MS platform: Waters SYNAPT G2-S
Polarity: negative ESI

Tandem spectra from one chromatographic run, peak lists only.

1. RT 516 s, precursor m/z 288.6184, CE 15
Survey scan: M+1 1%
86.0000 <55> 96.9603 <100> 98.9405 <52>
98.9562 <65> 132.9877 <61> 146.9073 <65>
149.0361 <81> 227.8854 <61> 273.1849 <90>
275.0053 <71>

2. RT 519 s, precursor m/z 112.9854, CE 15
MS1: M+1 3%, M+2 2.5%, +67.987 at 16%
72.3313 <72> 99.9266 <100> 100.7394 <30>

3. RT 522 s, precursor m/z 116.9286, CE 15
83.9293 <9> 96.0082 <9> 99.9257 <100>
102.9861 <21> 105.9449 <10> 106.0800 <10>
116.9292 <56>

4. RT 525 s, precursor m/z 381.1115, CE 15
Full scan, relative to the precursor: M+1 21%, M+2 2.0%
112.9849 <52> 116.9290 <100> 128.0342 <33>
193.8838 <83> 212.2262 <89> 261.2248 <61>
292.9796 <48> 312.1337 <83>

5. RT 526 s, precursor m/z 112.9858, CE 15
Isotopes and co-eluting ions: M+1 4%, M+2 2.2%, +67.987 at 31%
52.0595 <20> 57.0226 <9> 61.9090 <7>
63.0614 <9> 97.9340 <35> 99.9258 <100>

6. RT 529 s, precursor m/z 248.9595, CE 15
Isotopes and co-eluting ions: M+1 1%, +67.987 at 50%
112.9864 <84> 121.0255 <66> 142.9399 <24>
205.1615 <100> 235.1218 <30>

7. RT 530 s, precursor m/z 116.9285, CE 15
79.0260 <18> 99.9258 <100> 102.0371 <10>

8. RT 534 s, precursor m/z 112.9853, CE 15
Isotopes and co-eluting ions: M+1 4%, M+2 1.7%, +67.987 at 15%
59.9464 <41> 82.8829 <42> 96.1037 <34>
99.9257 <100> 99.9297 <95>

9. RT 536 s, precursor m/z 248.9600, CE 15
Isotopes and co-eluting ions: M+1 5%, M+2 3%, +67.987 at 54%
116.9270 <39> 148.8998 <35> 149.0631 <41>
173.0316 <100> 190.0341 <98> 232.8308 <49>
234.1143 <29> 238.2030 <53>

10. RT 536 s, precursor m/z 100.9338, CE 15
66.3907 <100>

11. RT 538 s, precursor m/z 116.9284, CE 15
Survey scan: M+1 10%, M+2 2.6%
55.0224 <13> 64.9844 <32> 89.9724 <14>
96.8725 <19> 97.8749 <16> 99.9262 <100>
116.9289 <29>

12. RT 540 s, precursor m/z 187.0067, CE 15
107.0503 <100>

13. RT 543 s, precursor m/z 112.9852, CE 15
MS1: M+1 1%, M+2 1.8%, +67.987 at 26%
99.9241 <100> 99.9274 <88>

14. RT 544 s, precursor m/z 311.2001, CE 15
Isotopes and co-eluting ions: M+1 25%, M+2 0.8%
96.9607 <12> 100.9343 <7> 110.0375 <7>
119.0513 <10> 141.9457 <13> 143.8969 <7>
149.0954 <14> 170.0051 <14> 183.0121 <100>
184.0197 <6> 185.0077 <6> 197.0258 <9>
220.9379 <10> 224.0417 <6> 261.1250 <6>
311.2003 <33>

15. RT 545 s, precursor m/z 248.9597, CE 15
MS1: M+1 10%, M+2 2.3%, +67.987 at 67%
153.0264 <63> 159.8913 <100> 209.6575 <70>

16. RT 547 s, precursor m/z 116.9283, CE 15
66.9635 <26> 83.9318 <30> 99.9238 <96>
99.9276 <100> 100.0886 <32> 100.9273 <26>
116.9284 <91>

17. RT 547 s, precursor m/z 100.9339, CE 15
83.9318 <71> 100.9339 <100>

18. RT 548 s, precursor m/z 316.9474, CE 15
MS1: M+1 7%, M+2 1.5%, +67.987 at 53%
55.0220 <100> 118.9877 <48> 135.0204 <50>
182.9187 <46> 199.8503 <34> 221.0842 <32>
236.0968 <34> 271.2205 <70> 273.7864 <25>

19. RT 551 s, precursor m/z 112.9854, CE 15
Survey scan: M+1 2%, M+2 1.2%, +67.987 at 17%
84.9035 <42> 99.9251 <100> 105.3427 <68>

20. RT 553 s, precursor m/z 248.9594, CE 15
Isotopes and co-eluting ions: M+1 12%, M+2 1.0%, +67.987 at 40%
93.0340 <100> 197.0569 <91> 205.1610 <96>
207.1379 <96> 219.9450 <82>

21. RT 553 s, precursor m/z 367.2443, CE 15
116.9636 <42> 123.0072 <49> 151.9216 <43>
205.1599 <100> 209.0307 <31> 209.0976 <43>
286.1227 <29> 289.8338 <40> 295.2424 <28>
299.2569 <74> 300.2640 <78> 320.8172 <35>
322.2636 <28> 323.0721 <29> 326.2632 <63>
333.1702 <46> 343.2849 <42> 355.1821 <43>

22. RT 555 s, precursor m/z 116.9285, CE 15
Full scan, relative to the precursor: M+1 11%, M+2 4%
99.9258 <96> 100.0792 <100> 100.9789 <58>
116.9281 <54>

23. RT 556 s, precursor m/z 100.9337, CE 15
74.7522 <100> 100.9359 <63>

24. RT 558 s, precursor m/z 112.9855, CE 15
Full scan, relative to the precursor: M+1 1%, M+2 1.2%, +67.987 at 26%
83.9312 <100>

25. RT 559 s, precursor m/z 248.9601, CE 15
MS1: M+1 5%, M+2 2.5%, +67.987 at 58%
109.0296 <96> 136.0414 <91> 144.9917 <47>
158.8690 <100> 162.9703 <59> 172.0743 <47>
232.8280 <75>

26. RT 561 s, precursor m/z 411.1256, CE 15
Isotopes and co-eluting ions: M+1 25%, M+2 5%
67.0561 <54> 96.9609 <44> 102.9333 <52>
112.8427 <48> 138.9097 <54> 159.9111 <65>
185.0078 <42> 196.8932 <48> 206.8895 <62>
206.8996 <56> 302.1845 <75> 319.0341 <50>
339.1989 <52> 343.1479 <54> 354.1820 <44>
365.2641 <100> 392.2298 <85> 394.1151 <75>

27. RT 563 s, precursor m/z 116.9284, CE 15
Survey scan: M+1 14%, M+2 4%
99.9256 <100> 100.9272 <7>

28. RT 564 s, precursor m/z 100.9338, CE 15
84.9316 <100>

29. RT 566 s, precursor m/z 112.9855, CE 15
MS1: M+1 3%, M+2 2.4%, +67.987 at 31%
50.9672 <13> 56.9543 <20> 66.0172 <19>
76.9593 <12> 80.0321 <19> 95.9151 <16>
97.9341 <16> 99.9259 <100> 100.9320 <17>
108.8736 <13>

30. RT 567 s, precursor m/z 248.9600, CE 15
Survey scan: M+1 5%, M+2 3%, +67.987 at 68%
68.0324 <64> 101.9335 <45> 204.9813 <100>
206.1258 <49> 232.8247 <36> 234.1161 <19>

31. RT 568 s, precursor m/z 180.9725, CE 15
111.9997 <57> 116.9283 <100> 148.8999 <77>
174.8357 <46>

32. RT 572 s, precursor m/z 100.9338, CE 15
83.9313 <100>

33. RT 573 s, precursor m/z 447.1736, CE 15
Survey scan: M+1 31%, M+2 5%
99.9260 <45> 102.9490 <36> 116.9293 <100>
116.9566 <53> 159.8918 <40> 174.0556 <45>
175.0627 <49> 176.9808 <41> 180.9982 <39>
190.0867 <71> 196.8745 <41> 232.8286 <36>
256.0796 <53> 265.0640 <49> 274.8825 <39>
350.0606 <81> 402.3598 <41> 447.1718 <65>

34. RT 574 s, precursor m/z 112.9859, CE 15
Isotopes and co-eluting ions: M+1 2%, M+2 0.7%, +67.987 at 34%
53.9703 <9> 67.9260 <10> 70.1022 <31>
79.0689 <26> 93.0176 <8> 93.9944 <16>
99.9260 <100>

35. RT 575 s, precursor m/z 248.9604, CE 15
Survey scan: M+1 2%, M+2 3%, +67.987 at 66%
119.9674 <45> 130.0430 <51> 149.0976 <36>
159.8919 <42> 164.0205 <47> 168.8509 <40>
182.0819 <29> 195.0655 <56> 205.1244 <100>
205.8262 <36>

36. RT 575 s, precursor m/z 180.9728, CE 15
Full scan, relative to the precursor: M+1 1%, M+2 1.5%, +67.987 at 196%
99.9249 <32> 100.9255 <54> 119.0580 <29>
122.4364 <100> 170.6665 <24>

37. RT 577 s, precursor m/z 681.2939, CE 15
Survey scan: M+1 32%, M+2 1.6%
112.9848 <100> 113.0240 <34> 116.9296 <61>
206.8980 <58> 238.8328 <35> 265.0125 <52>
266.9914 <39> 274.8853 <56> 376.9046 <44>
401.8987 <53> 412.7939 <34> 418.1101 <49>
434.8405 <36> 462.2534 <51> 465.2528 <49>
529.1312 <64> 548.1234 <43> 617.3965 <43>

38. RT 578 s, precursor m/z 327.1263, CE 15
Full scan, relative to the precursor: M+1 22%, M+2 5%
62.0675 <20> 99.9252 <10> 100.9346 <35>
102.9483 <10> 116.9282 <100> 117.1553 <14>
124.0993 <12> 184.0127 <11> 184.0480 <11>
186.0101 <9> 213.1837 <13> 214.9998 <8>
265.1253 <30> 271.9220 <9> 283.1344 <18>
299.2499 <10> 299.2600 <42> 327.1263 <57>

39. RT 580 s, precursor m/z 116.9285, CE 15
99.9260 <100> 99.9300 <18> 100.0272 <71>
100.9235 <39> 116.9246 <40> 116.9289 <89>

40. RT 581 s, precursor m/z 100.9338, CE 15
57.8654 <100> 83.9329 <36> 100.9359 <30>

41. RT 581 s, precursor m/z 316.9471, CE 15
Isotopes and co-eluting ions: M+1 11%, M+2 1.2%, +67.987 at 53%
112.9844 <16> 114.9331 <24> 115.9204 <19>
116.9295 <100> 117.9269 <27> 139.0241 <16>
178.9884 <19> 180.9835 <21> 183.8576 <22>
201.1471 <63> 226.8756 <23> 258.8455 <33>
271.2302 <35>

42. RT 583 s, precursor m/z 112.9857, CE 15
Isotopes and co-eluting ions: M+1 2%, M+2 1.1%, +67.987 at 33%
56.0276 <16> 83.8652 <15> 94.8716 <51>
99.9246 <100>

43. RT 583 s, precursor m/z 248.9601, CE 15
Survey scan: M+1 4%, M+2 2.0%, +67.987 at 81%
84.9384 <53> 120.0216 <44> 145.9045 <74>
159.8920 <56> 161.1021 <100> 181.0541 <97>
195.9855 <53> 234.9545 <85>

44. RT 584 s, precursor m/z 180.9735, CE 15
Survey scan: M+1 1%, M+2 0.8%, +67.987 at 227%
140.9352 <100> 157.0407 <80> 161.8885 <57>

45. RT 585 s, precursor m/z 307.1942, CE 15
95.9510 <16> 96.9598 <61> 99.9273 <30>
115.9205 <48> 142.9641 <16> 170.0043 <15>
199.1662 <46> 199.8504 <16> 208.8200 <15>
209.0282 <27> 223.0446 <27> 238.8329 <41>
239.8361 <49> 246.8409 <15> 247.0291 <12>
247.1007 <13> 262.8542 <28> 307.1938 <100>

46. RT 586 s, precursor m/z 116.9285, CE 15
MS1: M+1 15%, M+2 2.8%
65.9720 <28> 66.0831 <20> 77.9838 <23>
84.9760 <23> 93.9765 <30> 97.9651 <41>
98.0849 <71> 98.9441 <18> 99.9249 <100>
100.1030 <23> 102.9185 <61> 116.9275 <22>

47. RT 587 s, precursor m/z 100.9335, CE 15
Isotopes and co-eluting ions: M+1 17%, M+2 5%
53.2629 <77> 83.9303 <84> 84.9294 <100>

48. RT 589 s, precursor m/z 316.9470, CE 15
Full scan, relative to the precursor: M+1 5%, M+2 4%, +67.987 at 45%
99.9262 <98> 112.9869 <65> 116.9277 <100>
138.9110 <35> 184.9188 <81> 198.0191 <28>
199.8488 <26> 226.1418 <46> 245.1572 <26>
271.2247 <25> 288.1096 <28>

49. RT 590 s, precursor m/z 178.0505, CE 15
107.0142 <50> 159.8941 <100> 166.4314 <68>

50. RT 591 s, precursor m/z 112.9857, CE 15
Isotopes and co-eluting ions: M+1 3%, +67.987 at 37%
54.9826 <8> 58.8966 <7> 66.9004 <7>
74.0416 <6> 82.9049 <8> 83.9953 <9>
96.9367 <14> 97.0039 <10> 99.9250 <100>
106.9754 <6>

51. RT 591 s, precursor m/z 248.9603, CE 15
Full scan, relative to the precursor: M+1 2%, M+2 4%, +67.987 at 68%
87.0236 <57> 112.9867 <69> 139.1545 <86>
148.8990 <53> 188.9975 <100> 189.9868 <44>
234.1119 <58>

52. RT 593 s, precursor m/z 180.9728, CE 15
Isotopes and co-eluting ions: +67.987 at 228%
147.8918 <100>

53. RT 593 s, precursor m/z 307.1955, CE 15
99.9261 <22> 104.9544 <17> 115.9220 <70>
180.9964 <16> 183.0078 <20> 189.9351 <23>
199.1725 <44> 209.0266 <16> 221.9916 <34>
223.0431 <25> 236.0112 <21> 238.8361 <74>
238.8472 <26> 239.2886 <20> 239.8415 <42>
261.9943 <37> 279.1065 <31> 307.1960 <100>

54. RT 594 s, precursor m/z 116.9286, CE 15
61.9119 <10> 71.0467 <15> 80.0030 <40>
87.8808 <16> 99.9256 <100> 102.9981 <10>
103.1040 <16> 116.9282 <10>

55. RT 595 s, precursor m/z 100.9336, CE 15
83.9295 <100> 100.9329 <52>

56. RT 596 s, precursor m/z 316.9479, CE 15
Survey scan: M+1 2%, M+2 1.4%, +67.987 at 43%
92.9202 <19> 96.9703 <19> 99.9255 <32>
100.9358 <23> 112.9850 <100> 116.9267 <25>
145.9708 <21> 173.0791 <28> 217.9637 <15>
227.9744 <24> 228.8919 <26> 237.2773 <15>
246.0862 <15> 260.0469 <33> 270.0522 <13>
277.0504 <36> 298.8370 <27>

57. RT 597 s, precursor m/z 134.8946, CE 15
99.9260 <29> 108.0205 <46> 108.0250 <30>
134.8939 <100>

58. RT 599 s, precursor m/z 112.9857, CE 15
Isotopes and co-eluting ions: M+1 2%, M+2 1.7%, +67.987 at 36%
59.0902 <47> 67.9902 <96> 83.8876 <47>
99.9271 <50> 100.0959 <50> 100.8700 <100>
112.9891 <84>

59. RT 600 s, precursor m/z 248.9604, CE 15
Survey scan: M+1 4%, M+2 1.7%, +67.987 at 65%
125.9473 <37> 175.9111 <61> 189.8333 <100>
190.0796 <24> 232.9958 <27>

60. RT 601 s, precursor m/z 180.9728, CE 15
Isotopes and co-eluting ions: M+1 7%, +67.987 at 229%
109.0137 <100> 138.0196 <100> 141.9413 <53>
152.0386 <67>

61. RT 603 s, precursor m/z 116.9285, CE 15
56.0008 <8> 60.9811 <12> 66.0733 <9>
73.9881 <20> 89.9974 <14> 99.9256 <100>
101.9223 <12> 102.0950 <24> 111.8787 <20>
116.9282 <11>

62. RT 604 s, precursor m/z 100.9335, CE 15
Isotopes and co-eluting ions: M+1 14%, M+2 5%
83.9313 <100>

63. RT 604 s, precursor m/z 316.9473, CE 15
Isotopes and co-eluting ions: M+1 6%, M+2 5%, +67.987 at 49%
104.9350 <36> 112.9863 <100> 116.9291 <98>
117.0780 <36> 117.1212 <29> 127.0410 <45>
160.9033 <27> 195.0685 <56> 231.8730 <44>
272.1525 <49>

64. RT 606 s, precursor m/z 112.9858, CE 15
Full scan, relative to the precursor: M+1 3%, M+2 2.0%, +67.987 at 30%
50.0314 <18> 63.9999 <28> 74.8803 <24>
90.9395 <14> 99.9266 <100> 103.0177 <15>
105.0689 <16> 108.0116 <24>

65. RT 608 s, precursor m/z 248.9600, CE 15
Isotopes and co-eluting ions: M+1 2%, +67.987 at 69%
51.9387 <31> 156.0566 <53> 159.9588 <100>
233.8456 <28>

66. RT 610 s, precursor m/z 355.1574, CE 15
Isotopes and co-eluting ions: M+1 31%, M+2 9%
99.9259 <14> 99.9624 <4> 100.9247 <7>
100.9335 <10> 101.9348 <13> 116.9291 <100>
117.9284 <15> 131.0143 <5> 138.9104 <5>
201.0519 <5> 223.2053 <5> 241.2122 <6>
293.1534 <9> 294.1617 <8> 311.1680 <15>
312.1704 <20> 338.1497 <7> 355.1555 <72>

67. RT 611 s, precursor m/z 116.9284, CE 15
54.9649 <44> 67.9551 <14> 78.9549 <13>
99.9256 <100> 105.0175 <14> 112.9293 <29>

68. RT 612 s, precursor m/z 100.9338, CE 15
83.9324 <100>

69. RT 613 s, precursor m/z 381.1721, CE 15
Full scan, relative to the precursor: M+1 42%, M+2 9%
100.9357 <36> 102.9542 <13> 112.9868 <77>
113.1370 <15> 115.9215 <41> 116.9279 <77>
124.9725 <15> 162.0621 <18> 183.0132 <25>
225.0576 <20> 232.8308 <19> 238.8366 <22>
280.9350 <17> 297.1570 <100> 318.0869 <18>
337.1494 <16> 339.1812 <19> 381.1707 <27>

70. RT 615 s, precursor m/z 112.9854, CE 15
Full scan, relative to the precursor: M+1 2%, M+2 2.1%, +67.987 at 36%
99.9257 <100>

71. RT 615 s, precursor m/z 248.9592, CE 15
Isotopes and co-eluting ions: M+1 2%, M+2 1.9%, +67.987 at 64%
93.0349 <64> 100.9343 <61> 147.9635 <50>
157.0239 <64> 159.8914 <100> 168.0595 <86>
168.9318 <61> 219.9471 <79> 231.7996 <50>

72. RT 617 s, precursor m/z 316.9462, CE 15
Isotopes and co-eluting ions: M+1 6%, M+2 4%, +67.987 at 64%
114.9286 <100> 125.9294 <65> 138.9074 <57>
161.0227 <57> 172.0780 <90> 175.9500 <43>
183.8587 <33> 219.0540 <55> 264.1619 <39>
272.7944 <61> 304.8918 <33>

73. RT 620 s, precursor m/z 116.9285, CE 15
58.7429 <31> 65.5111 <19> 99.9268 <100>
100.1566 <22> 100.9236 <37>

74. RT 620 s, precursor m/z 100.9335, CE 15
67.7198 <32> 88.7119 <47> 100.9319 <100>
